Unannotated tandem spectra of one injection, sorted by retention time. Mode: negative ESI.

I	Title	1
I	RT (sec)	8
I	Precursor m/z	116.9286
# mz Height
100.9267 78.7
116.9299 100.0
$$$$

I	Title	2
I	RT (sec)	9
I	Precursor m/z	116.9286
# mz Height
100.9261 67.7
116.9284 100.0
$$$$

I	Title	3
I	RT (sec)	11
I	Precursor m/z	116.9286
# mz Height
116.9276 100.0
$$$$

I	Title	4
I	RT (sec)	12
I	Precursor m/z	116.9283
# mz Height
100.9262 100.0
116.9292 96.6
$$$$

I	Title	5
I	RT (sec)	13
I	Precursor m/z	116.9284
# mz Height
100.9250 28.0
116.9283 100.0
$$$$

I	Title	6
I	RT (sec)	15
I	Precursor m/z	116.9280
# mz Height
100.9257 45.2
116.9271 100.0
$$$$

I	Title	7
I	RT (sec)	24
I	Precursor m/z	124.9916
# mz Height
106.9814 49.0
124.9918 100.0
$$$$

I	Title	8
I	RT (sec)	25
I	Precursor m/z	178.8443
# mz Height
100.9262 16.7
178.8449 100.0
$$$$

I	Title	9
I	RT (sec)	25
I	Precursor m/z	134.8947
# mz Height
134.8946 100.0
$$$$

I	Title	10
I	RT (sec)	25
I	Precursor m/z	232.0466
# mz Height
149.9777 100.0
$$$$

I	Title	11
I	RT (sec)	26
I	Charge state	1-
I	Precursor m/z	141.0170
# mz Height
140.8735 100.0
$$$$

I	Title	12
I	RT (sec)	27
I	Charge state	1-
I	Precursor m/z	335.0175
# mz Height
119.0364 98.3
126.9045 100.0
136.8767 72.9
138.8785 71.2
154.9303 86.4
174.8380 62.7
180.8267 79.6
182.8215 64.4
184.8219 91.5
253.0882 71.2
$$$$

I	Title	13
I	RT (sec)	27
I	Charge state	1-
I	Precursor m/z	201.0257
# mz Height
113.0473 27.4
118.9699 100.0
119.9459 26.0
157.0373 50.0
$$$$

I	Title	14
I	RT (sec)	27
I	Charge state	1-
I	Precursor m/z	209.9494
# mz Height
106.9788 21.5
124.9913 59.2
126.9865 20.4
128.0365 29.6
152.0370 26.9
163.9568 68.1
209.9493 100.0
$$$$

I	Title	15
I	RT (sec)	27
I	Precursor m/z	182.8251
# mz Height
100.9284 2.7
124.0067 4.4
124.9918 18.4
126.9875 2.4
180.8266 45.3
180.8422 19.3
182.8249 100.0
$$$$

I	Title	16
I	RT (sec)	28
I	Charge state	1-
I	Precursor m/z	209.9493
# mz Height
104.9758 12.2
124.0074 26.6
124.9916 65.5
125.0132 9.7
126.9043 12.2
136.8798 10.1
163.9568 62.9
164.9623 21.9
181.9688 10.1
209.9488 100.0
$$$$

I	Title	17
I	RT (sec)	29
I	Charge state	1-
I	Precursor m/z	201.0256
# mz Height
124.9886 65.6
157.0382 70.5
158.0361 100.0
$$$$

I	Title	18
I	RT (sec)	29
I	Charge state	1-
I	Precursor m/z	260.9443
# mz Height
119.9475 11.8
126.9052 100.0
156.9261 13.6
170.8464 11.1
180.8241 12.2
218.8304 47.0
$$$$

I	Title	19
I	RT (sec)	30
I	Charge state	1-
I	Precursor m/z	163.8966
# mz Height
163.8972 100.0
$$$$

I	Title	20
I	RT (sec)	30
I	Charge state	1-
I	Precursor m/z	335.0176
# mz Height
126.9046 100.0
141.0057 24.7
187.0100 15.8
190.9771 18.9
206.9146 16.2
253.0918 16.2
$$$$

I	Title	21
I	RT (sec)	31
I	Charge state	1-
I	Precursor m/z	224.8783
# mz Height
124.0071 100.0
124.9904 56.5
138.8758 75.4
$$$$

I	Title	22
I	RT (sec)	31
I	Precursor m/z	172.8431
# mz Height
102.9862 7.1
103.9855 9.0
126.8939 70.9
126.9059 24.1
128.8931 79.1
130.8923 27.5
159.9488 11.1
170.8462 38.6
170.9461 6.6
172.8434 100.0
$$$$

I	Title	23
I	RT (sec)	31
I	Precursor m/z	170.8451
# mz Height
126.8962 58.3
128.8938 100.0
170.8452 42.8
$$$$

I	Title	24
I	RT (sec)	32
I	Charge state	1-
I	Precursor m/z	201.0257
# mz Height
113.0459 38.4
118.9114 49.1
157.0359 100.0
158.0360 61.6
$$$$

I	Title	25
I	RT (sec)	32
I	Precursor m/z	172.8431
# mz Height
128.8939 45.6
129.0915 14.1
130.0860 20.1
172.8440 100.0
$$$$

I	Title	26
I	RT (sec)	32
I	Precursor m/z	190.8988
# mz Height
118.9138 90.3
119.9171 6.8
120.9120 100.0
126.9054 20.4
144.0204 4.4
162.9035 7.3
164.9018 9.6
190.8997 22.7
$$$$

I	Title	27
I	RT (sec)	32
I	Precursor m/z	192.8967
# mz Height
111.0840 3.4
118.9141 77.2
120.9118 100.0
124.9932 4.7
130.9518 4.9
162.9044 10.7
164.9017 7.2
190.8993 8.9
190.9755 8.0
192.8958 25.1
$$$$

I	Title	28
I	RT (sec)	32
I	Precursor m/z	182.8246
# mz Height
124.0067 10.4
124.9902 40.3
182.8250 100.0
$$$$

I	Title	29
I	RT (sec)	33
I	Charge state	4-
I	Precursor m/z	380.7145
# mz Height
124.9912 8.1
126.9051 100.0
380.7142 30.8
$$$$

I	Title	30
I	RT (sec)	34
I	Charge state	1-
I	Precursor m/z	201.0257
# mz Height
113.0457 27.8
120.9108 12.3
142.0048 10.7
157.0365 100.0
$$$$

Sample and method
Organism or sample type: Asparagopsis taxiformis
Acquired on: Bruker timsTOF
Sampling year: 2021
Material: gametophyte thalli
Time: Winter
Extract: crude extract
Run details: temp: 20; sample source: sample
Study: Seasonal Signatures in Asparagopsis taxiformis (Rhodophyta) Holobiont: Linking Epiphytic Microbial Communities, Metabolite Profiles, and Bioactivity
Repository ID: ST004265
